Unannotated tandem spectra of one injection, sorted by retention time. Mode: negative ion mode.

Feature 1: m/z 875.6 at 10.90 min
	875.6 (rel. 100)
	875.5 (rel. 27)
	116.9 (rel. 73)

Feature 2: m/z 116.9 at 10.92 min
	116.9 (rel. 100)
	100.9 (rel. 43)

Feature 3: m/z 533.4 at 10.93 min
	533.4 (rel. 5)
	475.4 (rel. 6)
	474.4 (rel. 37)
	473.4 (rel. 100)

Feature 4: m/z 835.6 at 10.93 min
	775.5 (rel. 7)
	537.3 (rel. 10)
	491.3 (rel. 11)
	303.2 (rel. 13)
	302.2 (rel. 19)
	301.2 (rel. 100)
	256.2 (rel. 11)
	255.2 (rel. 71)
	253.1 (rel. 7)
	126.9 (rel. 7)

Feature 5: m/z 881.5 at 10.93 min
	537.3 (rel. 13)
	302.2 (rel. 19)
	301.2 (rel. 100)

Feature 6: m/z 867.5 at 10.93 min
	867.5 (rel. 10)
	821.5 (rel. 10)
	821.5 (rel. 5)
	537.3 (rel. 11)
	302.2 (rel. 16)
	301.2 (rel. 100)
	141.0 (rel. 12)
	126.9 (rel. 42)
	122.8 (rel. 4)
	116.9 (rel. 7)

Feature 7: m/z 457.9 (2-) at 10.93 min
	429.9 (rel. 73)
	366.2 (rel. 92)
	129.1 (rel. 100)

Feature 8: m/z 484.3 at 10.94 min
	312.3 (rel. 100)

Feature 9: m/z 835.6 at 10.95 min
	775.5 (rel. 5)
	538.3 (rel. 4)
	537.3 (rel. 10)
	491.3 (rel. 8)
	303.2 (rel. 18)
	302.2 (rel. 19)
	301.2 (rel. 100)
	256.2 (rel. 6)
	255.2 (rel. 53)
	253.1 (rel. 5)

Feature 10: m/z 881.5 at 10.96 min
	821.5 (rel. 4)
	537.3 (rel. 12)
	302.2 (rel. 18)
	301.2 (rel. 100)
	126.9 (rel. 5)

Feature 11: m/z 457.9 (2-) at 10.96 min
	409.3 (rel. 100)
	365.2 (rel. 98)
	205.2 (rel. 100)

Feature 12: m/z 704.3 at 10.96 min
	702.5 (rel. 9)
	645.6 (rel. 4)
	644.6 (rel. 15)
	643.6 (rel. 38)
	642.6 (rel. 100)
	641.6 (rel. 7)
	313.3 (rel. 4)
	312.3 (rel. 32)
	126.9 (rel. 6)

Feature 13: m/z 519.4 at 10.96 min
	474.4 (rel. 47)
	473.9 (rel. 7)
	473.7 (rel. 8)
	473.4 (rel. 100)
	161.1 (rel. 9)
	126.9 (rel. 8)

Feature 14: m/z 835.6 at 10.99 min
	776.5 (rel. 6)
	775.5 (rel. 8)
	538.3 (rel. 6)
	537.3 (rel. 14)
	491.3 (rel. 9)
	303.2 (rel. 12)
	302.2 (rel. 24)
	301.2 (rel. 100)
	255.2 (rel. 69)
	253.1 (rel. 5)

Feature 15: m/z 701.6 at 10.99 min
	643.6 (rel. 14)
	642.6 (rel. 51)
	641.6 (rel. 100)
	312.3 (rel. 8)
	305.0 (rel. 3)

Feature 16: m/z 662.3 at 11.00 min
	618.5 (rel. 33)
	617.5 (rel. 100)
	602.5 (rel. 22)
	601.5 (rel. 46)
	532.4 (rel. 14)
	531.4 (rel. 39)
	364.2 (rel. 20)
	363.2 (rel. 31)
	312.3 (rel. 12)
	126.9 (rel. 13)

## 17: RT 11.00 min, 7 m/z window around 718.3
	719.3 (rel. 4)
	718.3 (rel. 15)
	423.0 (rel. 9)
	314.3 (rel. 3)
	313.3 (rel. 22)
	312.3 (rel. 100)

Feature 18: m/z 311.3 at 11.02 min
	311.3 (rel. 100)
	311.2 (rel. 2)
	265.3 (rel. 2)

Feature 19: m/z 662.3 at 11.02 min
	618.5 (rel. 23)
	617.5 (rel. 100)
	602.4 (rel. 14)
	601.4 (rel. 45)
	531.4 (rel. 48)
	364.2 (rel. 10)
	363.2 (rel. 60)

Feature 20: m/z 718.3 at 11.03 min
	313.3 (rel. 28)
	312.3 (rel. 100)
	126.9 (rel. 3)

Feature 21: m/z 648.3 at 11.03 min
	587.5 (rel. 82)
	311.3 (rel. 100)
	264.1 (rel. 71)

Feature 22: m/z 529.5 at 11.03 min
	529.5 (rel. 100)
	511.3 (rel. 16)

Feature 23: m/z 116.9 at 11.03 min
	116.9 (rel. 100)
	100.9 (rel. 25)

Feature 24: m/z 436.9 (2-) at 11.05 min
	503.4 (rel. 97)
	370.3 (rel. 100)

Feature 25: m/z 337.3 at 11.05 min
	337.3 (rel. 100)
	336.3 (rel. 4)

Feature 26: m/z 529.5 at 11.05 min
	529.5 (rel. 100)
	382.4 (rel. 7)

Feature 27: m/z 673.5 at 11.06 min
	673.5 (rel. 100)
	612.3 (rel. 21)
	556.6 (rel. 20)
	284.3 (rel. 21)
	283.3 (rel. 22)
	283.3 (rel. 25)
	282.3 (rel. 49)
	269.3 (rel. 24)
	126.9 (rel. 40)
	116.9 (rel. 26)

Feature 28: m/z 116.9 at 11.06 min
	117.0 (rel. 3)
	116.9 (rel. 100)
	100.9 (rel. 38)

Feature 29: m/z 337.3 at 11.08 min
	337.3 (rel. 100)

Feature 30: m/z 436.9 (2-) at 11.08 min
	503.4 (rel. 66)
	392.4 (rel. 80)
	338.3 (rel. 81)
	337.3 (rel. 100)

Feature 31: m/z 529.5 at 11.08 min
	529.5 (rel. 100)
	527.4 (rel. 5)

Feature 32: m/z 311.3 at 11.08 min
	311.3 (rel. 100)

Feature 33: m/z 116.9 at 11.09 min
	116.9 (rel. 100)
	100.9 (rel. 42)
	100.4 (rel. 2)

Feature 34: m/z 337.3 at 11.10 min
	337.3 (rel. 1)
	337.3 (rel. 100)
	192.9 (rel. 1)

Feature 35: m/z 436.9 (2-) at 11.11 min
	391.4 (rel. 32)
	391.3 (rel. 32)
	339.3 (rel. 46)
	338.3 (rel. 90)
	338.3 (rel. 53)
	337.3 (rel. 100)
	126.9 (rel. 55)

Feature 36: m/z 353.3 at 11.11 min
	353.3 (rel. 100)

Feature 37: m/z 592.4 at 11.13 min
	556.5 (rel. 24)
	556.4 (rel. 21)
	534.4 (rel. 35)
	533.4 (rel. 86)
	161.1 (rel. 100)
	117.9 (rel. 40)
	116.9 (rel. 52)

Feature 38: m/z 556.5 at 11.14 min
	556.5 (rel. 100)
	337.3 (rel. 58)
	126.9 (rel. 98)
	116.9 (rel. 60)

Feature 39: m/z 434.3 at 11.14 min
	338.3 (rel. 21)
	337.3 (rel. 100)
	312.3 (rel. 9)

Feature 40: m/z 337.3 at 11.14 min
	337.3 (rel. 100)
	191.2 (rel. 1)

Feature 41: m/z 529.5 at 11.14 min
	529.5 (rel. 100)
	527.4 (rel. 8)

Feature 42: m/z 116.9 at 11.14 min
	116.9 (rel. 100)
	100.9 (rel. 53)

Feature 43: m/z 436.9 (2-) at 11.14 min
	373.2 (rel. 33)
	339.3 (rel. 87)
	338.3 (rel. 88)
	337.3 (rel. 100)
	312.3 (rel. 51)
	178.5 (rel. 29)

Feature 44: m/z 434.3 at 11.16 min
	338.3 (rel. 38)
	337.3 (rel. 100)
	312.3 (rel. 16)

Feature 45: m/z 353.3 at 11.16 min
	353.3 (rel. 100)
	306.2 (rel. 15)

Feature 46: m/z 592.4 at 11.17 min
	592.4 (rel. 26)
	556.5 (rel. 43)
	534.5 (rel. 18)
	534.4 (rel. 28)
	533.4 (rel. 97)
	161.1 (rel. 100)
	116.9 (rel. 45)

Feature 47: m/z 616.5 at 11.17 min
	602.5 (rel. 30)
	601.5 (rel. 61)
	557.5 (rel. 30)
	556.5 (rel. 77)
	532.4 (rel. 14)
	532.4 (rel. 8)
	531.4 (rel. 63)
	364.2 (rel. 8)
	363.2 (rel. 100)

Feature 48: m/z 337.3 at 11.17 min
	337.3 (rel. 100)
	278.1 (rel. 3)

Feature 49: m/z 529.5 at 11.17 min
	529.5 (rel. 100)
	527.5 (rel. 7)

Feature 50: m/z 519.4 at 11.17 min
	475.4 (rel. 7)
	474.4 (rel. 37)
	473.4 (rel. 100)

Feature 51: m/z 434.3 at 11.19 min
	337.3 (rel. 100)
	312.3 (rel. 54)

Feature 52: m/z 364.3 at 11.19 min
	364.3 (rel. 27)
	305.2 (rel. 100)
	289.2 (rel. 38)

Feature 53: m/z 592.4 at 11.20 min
	592.4 (rel. 22)
	556.5 (rel. 44)
	536.4 (rel. 10)
	534.4 (rel. 21)
	533.4 (rel. 100)
	283.3 (rel. 10)
	161.1 (rel. 51)
	118.9 (rel. 13)
	117.9 (rel. 19)
	116.9 (rel. 61)

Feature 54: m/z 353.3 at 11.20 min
	353.3 (rel. 100)
	353.3 (rel. 11)
	256.2 (rel. 18)

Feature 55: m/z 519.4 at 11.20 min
	475.4 (rel. 6)
	474.4 (rel. 20)
	473.4 (rel. 100)
	387.3 (rel. 7)
	126.9 (rel. 9)

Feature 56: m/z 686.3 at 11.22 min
	642.6 (rel. 46)
	641.6 (rel. 100)
	134.9 (rel. 15)
	126.9 (rel. 66)

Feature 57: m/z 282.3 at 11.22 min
	265.3 (rel. 100)

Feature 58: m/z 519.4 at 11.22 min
	475.4 (rel. 7)
	474.4 (rel. 46)
	473.4 (rel. 100)
	219.1 (rel. 6)
	161.1 (rel. 8)

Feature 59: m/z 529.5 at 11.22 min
	529.5 (rel. 100)

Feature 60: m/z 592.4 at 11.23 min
	592.4 (rel. 27)
	557.5 (rel. 21)
	556.5 (rel. 38)
	534.4 (rel. 30)
	534.3 (rel. 39)
	533.4 (rel. 61)
	161.1 (rel. 87)
	143.1 (rel. 18)
	116.9 (rel. 100)

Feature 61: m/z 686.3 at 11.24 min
	642.6 (rel. 23)
	641.6 (rel. 100)
	312.3 (rel. 22)
	279.2 (rel. 8)
	134.9 (rel. 14)
	126.9 (rel. 27)

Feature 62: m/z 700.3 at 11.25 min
	643.6 (rel. 4)
	642.6 (rel. 31)
	641.6 (rel. 100)
	516.3 (rel. 5)
	496.3 (rel. 5)
	476.3 (rel. 6)
	313.3 (rel. 4)
	312.3 (rel. 33)
	227.2 (rel. 3)
	126.9 (rel. 8)

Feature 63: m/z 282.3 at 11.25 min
	281.2 (rel. 100)

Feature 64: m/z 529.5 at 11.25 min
	529.5 (rel. 100)

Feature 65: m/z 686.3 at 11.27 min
	642.6 (rel. 45)
	641.6 (rel. 100)
	534.3 (rel. 16)
	496.3 (rel. 17)
	313.3 (rel. 15)
	312.3 (rel. 35)
	134.9 (rel. 32)
	126.9 (rel. 43)

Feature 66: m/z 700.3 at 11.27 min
	642.6 (rel. 28)
	641.6 (rel. 100)
	555.6 (rel. 4)
	516.3 (rel. 5)
	496.3 (rel. 8)
	476.3 (rel. 13)
	456.3 (rel. 9)
	313.3 (rel. 10)
	312.3 (rel. 65)
	305.0 (rel. 4)

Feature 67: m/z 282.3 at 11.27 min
	282.3 (rel. 88)
	281.2 (rel. 100)

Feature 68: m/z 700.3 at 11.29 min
	642.6 (rel. 27)
	641.6 (rel. 100)
	517.3 (rel. 5)
	516.3 (rel. 10)
	497.3 (rel. 8)
	496.3 (rel. 19)
	476.3 (rel. 20)
	456.3 (rel. 5)
	313.3 (rel. 11)
	312.3 (rel. 89)

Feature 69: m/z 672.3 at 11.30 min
	283.3 (rel. 14)
	282.3 (rel. 100)
	116.9 (rel. 5)

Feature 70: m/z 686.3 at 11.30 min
	642.6 (rel. 58)
	641.6 (rel. 100)
	520.5 (rel. 23)
	496.3 (rel. 23)
	312.3 (rel. 62)
	134.9 (rel. 45)
	126.9 (rel. 23)

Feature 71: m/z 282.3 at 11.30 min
	282.3 (rel. 100)
	281.2 (rel. 76)

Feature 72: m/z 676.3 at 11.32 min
	172.9 (rel. 33)
	126.9 (rel. 100)

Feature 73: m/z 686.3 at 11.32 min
	642.6 (rel. 26)
	641.6 (rel. 100)
	437.3 (rel. 15)
	312.3 (rel. 53)
	155.1 (rel. 31)
	134.9 (rel. 23)
	116.9 (rel. 17)

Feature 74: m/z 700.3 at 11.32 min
	642.6 (rel. 22)
	641.6 (rel. 100)
	517.3 (rel. 7)
	516.3 (rel. 10)
	496.3 (rel. 12)
	477.3 (rel. 7)
	476.3 (rel. 16)
	313.3 (rel. 10)
	312.3 (rel. 58)
	305.0 (rel. 8)

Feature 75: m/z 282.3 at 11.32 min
	282.3 (rel. 100)

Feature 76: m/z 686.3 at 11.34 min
	642.6 (rel. 19)
	642.6 (rel. 13)
	641.6 (rel. 100)
	535.3 (rel. 13)
	313.3 (rel. 20)
	312.3 (rel. 49)
	127.1 (rel. 14)

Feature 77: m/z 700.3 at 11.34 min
	642.6 (rel. 27)
	641.6 (rel. 100)
	540.3 (rel. 7)
	517.3 (rel. 5)
	516.3 (rel. 12)
	497.3 (rel. 7)
	496.3 (rel. 11)
	476.3 (rel. 12)
	313.3 (rel. 18)
	312.3 (rel. 85)

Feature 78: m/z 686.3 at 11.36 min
	642.6 (rel. 23)
	641.6 (rel. 100)
	313.3 (rel. 12)
	312.3 (rel. 44)
	126.9 (rel. 14)

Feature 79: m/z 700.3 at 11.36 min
	642.6 (rel. 18)
	642.6 (rel. 20)
	641.6 (rel. 65)
	516.3 (rel. 12)
	496.3 (rel. 9)
	476.3 (rel. 27)
	456.3 (rel. 7)
	313.3 (rel. 16)
	312.3 (rel. 100)
	305.0 (rel. 7)

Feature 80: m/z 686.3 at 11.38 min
	642.6 (rel. 56)
	641.6 (rel. 100)
	395.2 (rel. 20)
	313.3 (rel. 20)
	312.3 (rel. 23)
	126.9 (rel. 20)

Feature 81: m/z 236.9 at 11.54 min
	218.9 (rel. 100)

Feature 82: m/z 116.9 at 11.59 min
	116.9 (rel. 100)
	100.9 (rel. 12)
	100.9 (rel. 21)

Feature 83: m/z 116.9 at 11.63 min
	116.9 (rel. 100)
	100.9 (rel. 19)
	100.9 (rel. 50)

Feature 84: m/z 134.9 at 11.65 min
	134.9 (rel. 100)

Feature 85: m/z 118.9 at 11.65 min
	118.9 (rel. 100)
	101.9 (rel. 14)
	100.9 (rel. 24)

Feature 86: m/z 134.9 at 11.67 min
	134.9 (rel. 100)
	100.9 (rel. 13)

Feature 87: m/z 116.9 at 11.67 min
	116.9 (rel. 100)
	100.9 (rel. 25)

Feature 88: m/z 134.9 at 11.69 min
	134.9 (rel. 100)
	100.9 (rel. 21)

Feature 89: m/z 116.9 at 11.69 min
	116.9 (rel. 100)
	100.9 (rel. 39)

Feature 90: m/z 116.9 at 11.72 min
	116.9 (rel. 100)
	100.9 (rel. 48)

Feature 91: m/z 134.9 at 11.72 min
	134.9 (rel. 100)

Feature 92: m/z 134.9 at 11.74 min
	134.9 (rel. 100)

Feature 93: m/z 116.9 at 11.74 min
	116.9 (rel. 100)
	100.9 (rel. 57)

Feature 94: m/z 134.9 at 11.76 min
	134.9 (rel. 100)

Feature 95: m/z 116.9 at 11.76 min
	116.9 (rel. 100)
	100.9 (rel. 30)

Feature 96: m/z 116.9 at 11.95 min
	116.9 (rel. 98)
	100.9 (rel. 100)

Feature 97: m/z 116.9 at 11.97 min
	116.9 (rel. 100)
	100.9 (rel. 23)

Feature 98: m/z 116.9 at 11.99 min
	116.9 (rel. 100)
	100.9 (rel. 23)

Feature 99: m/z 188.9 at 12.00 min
	126.9 (rel. 100)

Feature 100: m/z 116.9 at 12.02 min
	116.9 (rel. 100)
	100.9 (rel. 33)

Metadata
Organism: Asparagopsis taxiformis
Acquired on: Bruker timsTOF
Preparation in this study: Freeze-dried biomass extracted with DCM:MeOH 2:1, fractionated by VLC (B', D', F', H', I'); Kinetex C18 reversed phase, water/acetonitrile with formic acid gradient, timsTOF Pro 2, negative ESI, DDA.
Material: gametophyte thalli
Time: Summer
Sampling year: 2023
Sample: sample source: sample; site: Shikmona
Project: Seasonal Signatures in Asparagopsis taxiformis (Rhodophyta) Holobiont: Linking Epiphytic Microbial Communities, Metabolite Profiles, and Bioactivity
